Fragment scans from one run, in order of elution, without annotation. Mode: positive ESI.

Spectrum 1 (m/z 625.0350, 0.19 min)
{622.0289, 100},
{623.0314, 17},
{540.0070, 12},
{477.9901, 4}

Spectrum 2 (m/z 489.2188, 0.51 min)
{223.0715, 100},
{195.0763, 63},
{224.0723, 14},
{132.0649, 14},
{322.1414, 11},
{294.1435, 10},
{183.1127, 9},
{196.0778, 8},
{147.1132, 6},
{129.1016, 6},
{138.0564, 5},
{200.1380, 4},
{182.1278, 4}

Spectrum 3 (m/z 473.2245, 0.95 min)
{223.0727, 100},
{195.0767, 62},
{116.0707, 14},
{224.0758, 9},
{322.1397, 9},
{196.0793, 8},
{294.1441, 7}

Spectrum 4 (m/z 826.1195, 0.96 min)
{622.0294, 100},
{188.0711, 34},
{623.0306, 14},
{205.0992, 11},
{189.0755, 5}

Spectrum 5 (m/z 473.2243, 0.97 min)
{223.0716, 100},
{195.0768, 78},
{116.0711, 16},
{196.0792, 13},
{322.1401, 11},
{224.0754, 10},
{294.1470, 8}

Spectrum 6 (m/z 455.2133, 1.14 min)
{223.0722, 100},
{195.0765, 77},
{224.0728, 17},
{132.0648, 10},
{136.0627, 10},
{196.0796, 10},
{294.1452, 7}

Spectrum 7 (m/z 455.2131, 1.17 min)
{223.0715, 100},
{195.0772, 86},
{224.0731, 13},
{322.1407, 10},
{294.1448, 9},
{196.0792, 8},
{132.0662, 7},
{136.0595, 6},
{161.0716, 4}

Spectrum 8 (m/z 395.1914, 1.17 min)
{136.0622, 100},
{186.1225, 24},
{169.0989, 11},
{141.1042, 8},
{298.0979, 7},
{191.9982, 5},
{137.0650, 4},
{152.0691, 4}

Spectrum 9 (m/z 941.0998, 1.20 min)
{320.0780, 100},
{644.0121, 33},
{321.0827, 13},
{645.0099, 5},
{322.0868, 4}

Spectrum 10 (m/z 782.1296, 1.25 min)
{144.0812, 100},
{161.1074, 19},
{622.0294, 18},
{145.0839, 15}

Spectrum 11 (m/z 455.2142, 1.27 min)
{223.0709, 100},
{195.0766, 71},
{224.0752, 13},
{116.0715, 9},
{232.1452, 7},
{294.1442, 7},
{322.1361, 5},
{196.0782, 5},
{179.0817, 5},
{213.0899, 5},
{122.0608, 4}

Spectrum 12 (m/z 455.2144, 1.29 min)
{223.0723, 100},
{195.0769, 69},
{224.0747, 14},
{196.0802, 11},
{116.0711, 11},
{294.1445, 9},
{322.1432, 7},
{166.0495, 6},
{213.0869, 5}

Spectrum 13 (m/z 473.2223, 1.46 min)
{223.0727, 100},
{195.0769, 68},
{116.0693, 17},
{224.0756, 16},
{187.1071, 13},
{322.1411, 7},
{70.0672, 6},
{196.0765, 6},
{232.1405, 6},
{122.0614, 5}

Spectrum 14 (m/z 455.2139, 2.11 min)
{223.0714, 100},
{195.0765, 75},
{224.0736, 25},
{294.1447, 25},
{116.0723, 21},
{322.1383, 13},
{196.0774, 7},
{70.0673, 6},
{323.1401, 6},
{248.1396, 6},
{241.0780, 5},
{225.0767, 5},
{232.1425, 5},
{276.1331, 4},
{122.0589, 4}

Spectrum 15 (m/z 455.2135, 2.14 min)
{223.0721, 100},
{195.0767, 60},
{116.0708, 13},
{294.1467, 13},
{224.0744, 10},
{196.0816, 9},
{232.1463, 5},
{322.1415, 4}

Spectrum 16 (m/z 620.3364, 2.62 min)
{540.0063, 100},
{477.9908, 43},
{558.0175, 35},
{393.9706, 22},
{475.9944, 22},
{455.9879, 18},
{541.0085, 13},
{331.9537, 13},
{413.9749, 12},
{415.9732, 11},
{351.9629, 8},
{289.9435, 7},
{457.9851, 7},
{290.9275, 6},
{353.9580, 5}

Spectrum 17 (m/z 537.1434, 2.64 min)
{223.0280, 100},
{241.0391, 100},
{205.0168, 91},
{371.0804, 61},
{259.0504, 18},
{224.0324, 12},
{206.0215, 10},
{389.0958, 9},
{372.0842, 8},
{390.0972, 7},
{173.0905, 7},
{242.0416, 7},
{373.0842, 5},
{129.1018, 5},
{147.0777, 4}

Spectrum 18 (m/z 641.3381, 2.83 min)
{261.1227, 100},
{235.1449, 38},
{234.1125, 25},
{136.0761, 23},
{360.1911, 22},
{262.1280, 21},
{206.1165, 21},
{173.0918, 19},
{127.0872, 19},
{217.1548, 15},
{72.0825, 15},
{197.1277, 14},
{244.0984, 14},
{477.2675, 14},
{216.1041, 11},
{189.0881, 10},
{70.0666, 10},
{157.0964, 9},
{129.1042, 9},
{233.1260, 9},
{155.0804, 8},
{256.1673, 8}

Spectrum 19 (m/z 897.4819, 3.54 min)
{897.4854, 100},
{669.3353, 72},
{522.2700, 69},
{423.1981, 33},
{670.3401, 28},
{189.0877, 19},
{523.2692, 18},
{494.2720, 16},
{173.0934, 16},
{235.1193, 15},
{334.1868, 15},
{481.2631, 11},
{482.2596, 9},
{651.3265, 9},
{709.4056, 8},
{424.2036, 7},
{641.3442, 7},
{504.2594, 7},
{710.3981, 7},
{412.1997, 7},
{652.3276, 6},
{395.2001, 6}

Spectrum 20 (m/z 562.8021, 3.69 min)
{215.1400, 100},
{216.1428, 16},
{70.0665, 12},
{214.1210, 11},
{183.1491, 8},
{172.0728, 7},
{217.0836, 6},
{370.1349, 6},
{241.0952, 6},
{186.1231, 6},
{151.0404, 5},
{259.1040, 5},
{127.0509, 5},
{155.0457, 4}

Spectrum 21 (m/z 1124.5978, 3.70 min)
{700.3261, 100},
{1124.5997, 90},
{215.1407, 81},
{683.3026, 63},
{425.2768, 57},
{910.4662, 35},
{701.3272, 33},
{666.2747, 20},
{911.4714, 20},
{584.2349, 18},
{684.3093, 17},
{426.2835, 12},
{682.3179, 12},
{487.2152, 12},
{601.2590, 12},
{173.0934, 11},
{189.0862, 11},
{665.2889, 11},
{638.3906, 10},
{214.1196, 9},
{893.4382, 9},
{672.3270, 8}

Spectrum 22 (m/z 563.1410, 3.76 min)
{503.1653, 100},
{151.0407, 88},
{485.1542, 35},
{179.0713, 35},
{137.0605, 27},
{504.1665, 14},
{215.1387, 11},
{423.2044, 8},
{504.1317, 7},
{201.1252, 7},
{387.1926, 6},
{331.2231, 6},
{521.1650, 6},
{116.0715, 5},
{229.1523, 5},
{129.1000, 5},
{187.1033, 5}

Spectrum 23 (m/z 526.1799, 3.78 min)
{503.1631, 100},
{485.1518, 48},
{504.1680, 25},
{387.1842, 9},
{487.1626, 9},
{405.1971, 9},
{505.1647, 8},
{486.1552, 8},
{521.1724, 7}

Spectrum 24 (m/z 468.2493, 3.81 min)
{344.1747, 100},
{345.1773, 19},
{285.1611, 13},
{343.1652, 13},
{468.2472, 9}

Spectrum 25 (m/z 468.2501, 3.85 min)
{344.1732, 100},
{345.1774, 30},
{285.1617, 18},
{343.1658, 15},
{468.2502, 8},
{156.0791, 6}

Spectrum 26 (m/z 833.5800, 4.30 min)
{353.2498, 100},
{371.2597, 45},
{355.2651, 30},
{373.2754, 27},
{354.2534, 20},
{431.2796, 16},
{369.2439, 10},
{374.2792, 10},
{372.2628, 9},
{389.2702, 8},
{356.2690, 7},
{405.2632, 5},
{335.2387, 4},
{351.2321, 4},
{245.1563, 4}

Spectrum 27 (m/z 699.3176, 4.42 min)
{429.2634, 100},
{430.2669, 34},
{271.0622, 14},
{431.2713, 4}

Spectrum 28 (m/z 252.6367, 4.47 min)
{182.0510, 100},
{134.0471, 41},
{184.0463, 18},
{165.0250, 14},
{167.0281, 13},
{194.0509, 11},
{117.0665, 9},
{183.0511, 8},
{133.1048, 7},
{171.0329, 7},
{149.9985, 7},
{131.0845, 6},
{141.0307, 6},
{152.0611, 6},
{121.1045, 5},
{109.0518, 5},
{166.0242, 5},
{250.1158, 5},
{233.0825, 5}

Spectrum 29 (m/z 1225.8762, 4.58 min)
{373.2764, 100},
{355.2659, 78},
{374.2799, 27},
{391.2869, 22},
{356.2692, 20},
{817.5867, 12},
{799.5757, 6},
{818.5903, 6},
{392.2903, 6}

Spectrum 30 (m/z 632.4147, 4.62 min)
{355.2654, 100},
{371.2596, 66},
{447.2458, 61},
{353.2513, 48},
{465.2529, 46},
{429.2355, 33},
{389.2718, 29},
{356.2686, 28},
{483.2703, 27},
{373.2758, 20},
{335.2375, 18},
{354.2543, 17},
{445.2301, 17},
{372.2683, 16},
{466.2617, 15},
{411.2214, 15},
{463.2436, 14},
{481.2503, 14},
{390.2716, 14},
{448.2490, 10},
{247.1770, 7},
{337.2553, 7}

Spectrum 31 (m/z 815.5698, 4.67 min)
{373.2759, 100},
{355.2650, 35},
{374.2795, 22},
{371.2611, 14},
{389.2705, 12},
{387.2557, 10},
{356.2682, 8},
{369.2446, 7},
{353.2495, 7},
{407.2825, 5},
{351.2346, 5},
{372.2660, 4},
{247.1714, 4},
{261.1873, 4}

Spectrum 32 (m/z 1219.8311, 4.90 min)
{389.2717, 100},
{353.2506, 83},
{371.2611, 43},
{813.5552, 32},
{390.2751, 26},
{354.2542, 21},
{407.2824, 20},
{814.5602, 16},
{335.2398, 14},
{372.2652, 11},
{795.5458, 6},
{408.2859, 6},
{271.1719, 5},
{815.5628, 5},
{391.2789, 4}

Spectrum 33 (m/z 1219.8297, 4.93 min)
{389.2709, 100},
{353.2495, 80},
{407.2812, 71},
{371.2613, 46},
{390.2736, 29},
{408.2855, 21},
{813.5546, 21},
{354.2550, 18},
{814.5601, 12},
{335.2404, 9},
{372.2661, 9},
{271.1708, 5},
{409.2864, 5},
{795.5441, 5}

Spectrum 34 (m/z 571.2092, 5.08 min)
{447.1313, 100},
{448.1377, 50},
{571.2045, 18},
{449.1385, 12},
{446.1205, 9},
{402.1308, 7},
{447.0755, 5},
{283.0606, 4}

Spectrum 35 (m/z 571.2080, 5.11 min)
{447.1314, 100},
{448.1353, 39},
{571.2146, 17},
{449.1405, 10},
{283.0586, 9},
{446.1198, 9},
{504.3147, 6}

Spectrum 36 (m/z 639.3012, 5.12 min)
{301.1548, 100},
{431.1822, 23},
{302.1609, 18},
{602.0283, 13},
{639.3008, 9},
{413.1747, 8},
{432.1830, 8},
{369.1897, 5},
{289.1592, 4},
{215.0624, 4}

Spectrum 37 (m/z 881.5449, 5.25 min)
{355.2636, 100},
{373.2742, 72},
{357.2788, 49},
{356.2679, 27},
{374.2782, 19},
{358.2830, 14},
{375.2858, 5},
{337.2537, 5},
{339.2679, 5}

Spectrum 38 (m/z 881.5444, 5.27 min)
{355.2642, 100},
{373.2747, 60},
{357.2775, 53},
{356.2679, 30},
{374.2771, 20},
{358.2823, 14},
{339.2687, 6},
{337.2515, 5}

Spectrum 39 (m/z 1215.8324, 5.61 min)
{823.5399, 100},
{824.5435, 56},
{825.5474, 14},
{841.5495, 9},
{805.5322, 6},
{1215.8356, 5}

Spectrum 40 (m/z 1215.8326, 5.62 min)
{823.5394, 100},
{824.5440, 49},
{825.5464, 14},
{805.5302, 4}

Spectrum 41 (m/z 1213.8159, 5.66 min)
{819.5093, 100},
{820.5129, 72},
{821.5194, 43},
{822.5249, 18},
{823.5264, 6},
{825.5248, 5},
{837.5195, 5},
{435.2489, 4}

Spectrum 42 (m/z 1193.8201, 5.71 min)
{413.2667, 100},
{414.2707, 29},
{803.5424, 13},
{804.5480, 7}

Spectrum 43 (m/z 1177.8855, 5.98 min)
{357.2798, 100},
{358.2829, 30},
{375.2899, 22},
{785.5927, 18},
{786.5960, 10},
{339.2691, 7},
{376.2935, 6}

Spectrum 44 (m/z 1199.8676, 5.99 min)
{415.2827, 100},
{416.2862, 26},
{807.5742, 20},
{433.2932, 14},
{808.5780, 11},
{417.2890, 4}

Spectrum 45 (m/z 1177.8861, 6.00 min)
{357.2799, 100},
{358.2830, 33},
{375.2900, 22},
{785.5927, 17},
{786.5963, 9},
{339.2691, 8},
{376.2936, 6},
{359.2861, 4}

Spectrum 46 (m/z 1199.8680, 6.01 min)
{415.2827, 100},
{416.2862, 27},
{807.5743, 19},
{433.2934, 14},
{808.5784, 11},
{413.2675, 10},
{417.2907, 4}

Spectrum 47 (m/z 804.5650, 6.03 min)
{415.2824, 100},
{413.2670, 70},
{357.2792, 44},
{416.2861, 17},
{414.2698, 16},
{433.2927, 12},
{358.2827, 12},
{608.4186, 7},
{608.9206, 5}

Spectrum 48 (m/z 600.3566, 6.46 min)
{577.3403, 100},
{578.3463, 35},
{559.3311, 28},
{595.3516, 28},
{560.3341, 10},
{596.3538, 10},
{579.3436, 6}

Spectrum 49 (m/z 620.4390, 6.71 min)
{540.0062, 100},
{558.0167, 32},
{477.9890, 31},
{393.9719, 21},
{475.9936, 20},
{455.9885, 18},
{415.9717, 12},
{413.9788, 11},
{331.9545, 9},
{541.0104, 9},
{351.9587, 7},
{457.9850, 6},
{353.9561, 5},
{289.9428, 5},
{559.0223, 4},
{478.9864, 4},
{287.9472, 4},
{373.9682, 4}

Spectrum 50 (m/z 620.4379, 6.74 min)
{540.0070, 100},
{477.9885, 34},
{558.0167, 33},
{475.9940, 20},
{455.9885, 19},
{393.9702, 19},
{413.9781, 17},
{415.9738, 14},
{541.0078, 9},
{331.9539, 9},
{351.9583, 6},
{289.9445, 6},
{269.9359, 5},
{478.9867, 5},
{353.9556, 4},
{287.9493, 4},
{559.0211, 4}

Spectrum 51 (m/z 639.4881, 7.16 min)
{357.2309, 100},
{339.2218, 76},
{375.2415, 39},
{639.4888, 30},
{358.2353, 19},
{340.2263, 16},
{321.2101, 13},
{376.2456, 6},
{359.2361, 5},
{322.2106, 4}

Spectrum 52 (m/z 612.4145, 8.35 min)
{612.4135, 100},
{531.2230, 6},
{389.2597, 5}

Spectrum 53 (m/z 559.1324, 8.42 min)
{559.1313, 100},
{357.0719, 18},
{223.0624, 17},
{287.0066, 14},
{225.0611, 10},
{301.0557, 10},
{355.0703, 6},
{269.0022, 6},
{286.0102, 6},
{224.0640, 6},
{299.0671, 5},
{356.0682, 5},
{227.0408, 5},
{300.0642, 4},
{358.0713, 4},
{359.0688, 4},
{311.3009, 4},
{283.0484, 4},
{282.0529, 3},
{285.0099, 3},
{281.0508, 3},
{266.9962, 3}

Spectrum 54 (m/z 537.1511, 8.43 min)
{355.0710, 100},
{285.0117, 55},
{225.0437, 51},
{223.0634, 44},
{356.0696, 40},
{299.0600, 35},
{267.0009, 33},
{363.1759, 16},
{357.0708, 15},
{281.0507, 13},
{371.1019, 12},
{73.0477, 12},
{224.0633, 11},
{226.0448, 11},
{286.0132, 10},
{300.0596, 10},
{256.2701, 9},
{287.0085, 9},
{282.2845, 9},
{497.2773, 8},
{149.0452, 8},
{268.9899, 8}

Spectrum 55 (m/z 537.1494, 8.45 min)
{355.0715, 100},
{285.0100, 58},
{223.0636, 51},
{299.0619, 48},
{225.0423, 33},
{300.0641, 26},
{356.0726, 26},
{267.0006, 20},
{73.0487, 19},
{497.2788, 18},
{286.0093, 15},
{207.0349, 15},
{371.1008, 15},
{357.0746, 14},
{281.0520, 14},
{208.0349, 12},
{268.9822, 11},
{149.0465, 11},
{287.0056, 10},
{373.0928, 9},
{301.0597, 9},
{226.0396, 9}

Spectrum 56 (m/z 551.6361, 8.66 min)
{551.6322, 100},
{223.0651, 23},
{355.0673, 15},
{267.0032, 13},
{299.0616, 13},
{285.0075, 11},
{548.4855, 10},
{73.0467, 9}

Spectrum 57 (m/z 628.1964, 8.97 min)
{355.0710, 100},
{223.0645, 55},
{285.0094, 47},
{356.0727, 41},
{299.0617, 34},
{371.1022, 24},
{225.0437, 21},
{281.0529, 20},
{357.0694, 19},
{359.0300, 19},
{266.9991, 17},
{73.0487, 14},
{300.0630, 13},
{224.0660, 12},
{341.0164, 11},
{301.0591, 11},
{429.0864, 11},
{286.0128, 9},
{207.0311, 8},
{625.0331, 8},
{360.0287, 7},
{282.0546, 7}

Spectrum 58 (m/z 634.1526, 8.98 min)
{634.1520, 100},
{357.0682, 13},
{358.0682, 9},
{225.0593, 7},
{287.0096, 6},
{356.0746, 5},
{300.0651, 5},
{223.0674, 5},
{224.0636, 5},
{226.0633, 5},
{301.0614, 5},
{286.0022, 4},
{285.0056, 4},
{359.0661, 3},
{432.0858, 3},
{431.0821, 3},
{355.0742, 3},
{361.0193, 3},
{372.0972, 3},
{269.0034, 3},
{283.0416, 3},
{283.2621, 3}

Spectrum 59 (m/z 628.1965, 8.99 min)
{355.0705, 100},
{223.0640, 54},
{299.0623, 45},
{285.0105, 37},
{356.0725, 33},
{357.0686, 25},
{371.1023, 22},
{225.0440, 22},
{359.0277, 21},
{267.0007, 19},
{281.0500, 19},
{300.0638, 13},
{286.0116, 11},
{207.0337, 11},
{341.0192, 10},
{372.1021, 9},
{224.0661, 9},
{301.0618, 9},
{429.0896, 8},
{73.0481, 7},
{360.0302, 7},
{373.0968, 6}

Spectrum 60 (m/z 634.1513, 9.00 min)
{634.1515, 100},
{358.0686, 12},
{357.0670, 10},
{356.0711, 8},
{223.0644, 7},
{311.2953, 4},
{359.0672, 4},
{355.0702, 4},
{167.0558, 4},
{299.0654, 4},
{374.1004, 4},
{373.1028, 4},
{227.0366, 4},
{288.0080, 4},
{300.0626, 4},
{283.0490, 3},
{372.1010, 3},
{301.0688, 3},
{266.9994, 3},
{283.2500, 3},
{285.0113, 3},
{302.0622, 3}

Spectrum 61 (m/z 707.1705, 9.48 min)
{707.1685, 100},
{357.0681, 16},
{355.0721, 11},
{223.0665, 10},
{356.0720, 10},
{299.0615, 8},
{359.0283, 6},
{301.0609, 5},
{361.0258, 5},
{225.0456, 5},
{373.1014, 4},
{358.0678, 4},
{281.0514, 4},
{431.0883, 4},
{149.0461, 4},
{285.0121, 4},
{268.9949, 3},
{300.0657, 3},
{360.0304, 3},
{372.1027, 3},
{283.0527, 3},
{429.0867, 3}

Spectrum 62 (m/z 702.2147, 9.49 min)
{355.0711, 100},
{223.0664, 49},
{359.0284, 47},
{299.0634, 45},
{356.0717, 44},
{285.0109, 32},
{429.0888, 28},
{371.1022, 26},
{225.0457, 24},
{357.0706, 21},
{281.0520, 21},
{341.0185, 15},
{361.0281, 13},
{224.0659, 12},
{167.0553, 12},
{360.0302, 12},
{149.0443, 12},
{267.0018, 12},
{297.0833, 12},
{372.1033, 10},
{445.1191, 9},
{358.0693, 7}

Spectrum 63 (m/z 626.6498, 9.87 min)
{623.0316, 100},
{624.0356, 79},
{541.0106, 12},
{625.0352, 9},
{478.9895, 8},
{559.0233, 8},
{542.0151, 7},
{477.9955, 6},
{540.0082, 6},
{456.9878, 5},
{190.9008, 4}

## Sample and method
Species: Acinonyx jubatus
MS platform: maXis
This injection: method: C18 UHPLC, maXis Q-TOF, positive mode; extract: 50% methanol; material: feces; treatment: beef-only diet
Data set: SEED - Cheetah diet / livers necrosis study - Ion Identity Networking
